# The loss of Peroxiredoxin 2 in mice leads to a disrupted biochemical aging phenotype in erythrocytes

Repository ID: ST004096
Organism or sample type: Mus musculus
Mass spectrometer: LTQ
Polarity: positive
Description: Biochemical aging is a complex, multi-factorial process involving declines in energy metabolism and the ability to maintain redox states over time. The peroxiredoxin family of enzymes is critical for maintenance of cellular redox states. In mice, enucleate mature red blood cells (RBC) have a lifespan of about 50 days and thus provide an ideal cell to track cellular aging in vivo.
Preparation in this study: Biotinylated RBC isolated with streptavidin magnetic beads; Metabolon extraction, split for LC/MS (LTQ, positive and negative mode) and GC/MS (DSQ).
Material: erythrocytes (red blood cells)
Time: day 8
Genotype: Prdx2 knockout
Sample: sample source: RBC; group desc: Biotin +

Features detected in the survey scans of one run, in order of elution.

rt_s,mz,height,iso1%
181,252.1,7.6e3,-
181,121.1,2.9e4,-
181,113.2,1.2e4,-
181,122.2,1.1e4,-
182,138.2,1.4e4,-
182,408.5,8.0e3,-
182,261.1,7.9e3,-
183,149.0,5.3e4,-
183,190.1,1.9e4,-
183,417.3,2.6e4,-
183,228.1,1.2e4,-
183,412.7,8.6e3,-
184,348.2,7.2e3,-
185,182.1,5.8e4,-
185,411.0,2.6e4,-
185,309.1,8.2e3,-
186,303.1,8.7e3,-
186,563.1,4.8e4,24
186,209.1,2.8e4,-
186,416.2,1.7e4,-
186,321.2,1.3e4,-
186,425.8,7.3e3,-
187,207.0,2.4e4,-
188,490.2,6.1e4,19
188,114.2,4.6e4,-
188,410.0,1.6e4,-
188,412.4,1.1e4,-
188,338.0,1.1e4,-
188,312.3,8.3e3,-
188,264.1,8.0e3,-
188,411.0,2.2e4,-
188,101.2,1.2e4,-
188,242.1,1.0e4,-
188,504.1,8.1e3,-
189,129.1,4.0e4,-
189,296.0,8.1e3,-
189,811.2,8.0e3,46
190,408.5,1.3e4,-
190,298.2,1.2e4,-
190,633.1,1.1e4,36
190,238.1,1.1e4,-
190,305.1,6.8e3,-
190,454.2,4.1e4,-
190,410.5,1.8e4,-
190,462.0,1.3e4,-
190,632.6,1.3e4,39
190,263.1,9.5e3,-
190,583.4,8.9e3,-
190,627.7,7.4e3,-
190,310.0,7.1e3,-
190,442.1,7.1e3,-
190,526.4,6.9e3,-
190,448.3,4.0e4,-
190,563.2,3.6e4,31
190,325.3,3.4e4,-
190,348.1,3.0e4,-
190,471.0,1.4e4,28
190,627.4,1.2e4,54
190,316.1,1.2e4,-
190,317.0,1.1e4,-
190,319.2,9.7e3,-
190,447.3,9.0e3,-
190,318.1,8.4e3,-
191,139.1,3.1e4,-
191,255.1,2.6e4,-
191,256.2,2.0e4,-
191,327.1,1.1e4,-
191,626.7,1.1e4,-
192,248.1,1.4e4,-
192,558.1,7.6e3,-
193,320.1,1.4e4,-
193,189.1,2.1e4,-
193,410.0,2.1e4,-
193,335.1,7.3e3,-
193,172.2,4.7e4,-
193,243.1,1.3e4,-
194,520.2,5.6e4,23
194,121.2,2.3e4,-
194,412.0,1.7e4,-
194,460.2,9.8e3,-
194,402.7,7.0e3,-
194,534.3,4.5e4,33
194,409.1,1.3e4,-
195,441.2,2.0e4,-
195,464.2,1.1e4,36
195,410.3,1.2e4,-
196,361.2,3.8e4,27
196,296.1,1.6e4,-
196,349.1,1.4e4,-
196,274.1,8.4e3,-
196,378.1,8.2e3,-
196,295.1,1.2e4,-
196,517.2,1.1e4,-
196,393.3,7.5e3,-
197,411.3,3.6e4,-
197,494.0,6.7e3,-
197,408.8,8.1e3,-
198,260.0,1.4e4,-
199,411.8,2.6e4,29
199,286.1,1.1e4,-
199,409.7,8.1e3,-
199,560.1,7.0e3,52
200,564.3,5.1e4,25
200,258.1,1.1e4,-
200,352.7,7.1e3,-
201,578.2,3.6e4,23
201,504.3,1.1e4,49
201,583.5,9.7e3,-
201,326.3,1.1e4,-
201,394.4,5.6e4,-
202,191.1,1.8e4,-
202,318.1,7.3e3,-
203,425.6,9.5e3,-
203,276.0,1.1e4,-
204,194.1,2.6e4,-
204,412.7,1.1e4,-
204,99.6,9.3e3,-
204,210.0,4.3e4,-
204,211.0,2.4e4,-
204,401.4,1.8e4,-
204,385.3,7.2e3,-
204,291.1,7.2e3,-
204,267.1,1.1e4,-
204,264.1,1.0e4,-
204,341.2,9.6e3,-
205,608.3,4.9e4,30
205,192.1,4.2e4,-
205,175.0,3.5e4,-
205,193.1,1.6e4,-
205,261.1,7.3e3,-
206,146.1,3.1e4,-
206,622.3,2.5e4,31
206,378.0,1.2e4,-
206,125.2,9.8e3,-
206,379.1,9.1e3,-
206,320.2,7.9e3,-
207,251.1,1.8e4,-
207,190.1,2.0e4,-
207,288.1,1.2e4,-
207,176.1,3.6e4,-
207,163.1,2.5e4,-
207,413.1,1.0e4,45
207,331.0,9.4e3,-
207,377.1,6.8e3,-
208,208.1,2.2e4,-
208,408.2,9.1e3,-
208,411.2,3.0e4,-
208,159.1,2.9e4,-
208,128.2,1.9e4,-
208,384.2,7.3e3,-
209,259.1,1.1e4,-
209,344.1,7.2e3,-
209,292.1,7.1e3,-
209,583.4,6.7e3,-
209,233.3,1.9e4,-
210,160.2,2.0e4,-
210,470.0,9.7e3,-
210,322.3,7.5e3,-
210,464.0,3.8e4,23
210,335.3,2.6e4,-
210,453.3,1.1e4,-
210,441.2,8.3e3,-
211,178.1,3.1e4,-
211,652.3,2.8e4,33
211,177.0,2.7e4,-
211,148.3,2.6e4,-
211,252.1,9.5e3,-
211,278.2,1.8e4,-
211,342.2,1.4e4,-
211,666.4,1.1e4,37
211,392.1,9.5e3,-
211,370.2,8.3e3,-
211,343.1,7.8e3,-
211,369.3,7.5e3,-
211,388.3,6.7e3,-
211,410.3,1.8e4,-
211,250.1,9.4e3,-
211,306.0,8.0e3,-
212,294.0,1.4e4,-
212,266.1,9.3e3,-
212,340.2,7.1e3,-
212,393.1,7.1e3,-
212,166.1,6.4e4,-
212,329.4,2.5e4,-
212,297.2,2.4e4,-
212,311.9,1.5e4,-
212,292.0,1.0e4,-
212,320.0,9.3e3,-
212,407.4,9.0e3,-
213,426.2,5.3e4,-
213,448.0,5.2e4,-
213,596.9,3.6e4,-
213,220.1,3.6e4,-
213,419.2,3.2e4,-
213,610.2,2.0e4,-
213,624.5,1.7e4,-
213,456.2,1.7e4,-
213,405.8,1.5e4,-
213,290.1,1.5e4,-
213,458.7,1.5e4,18
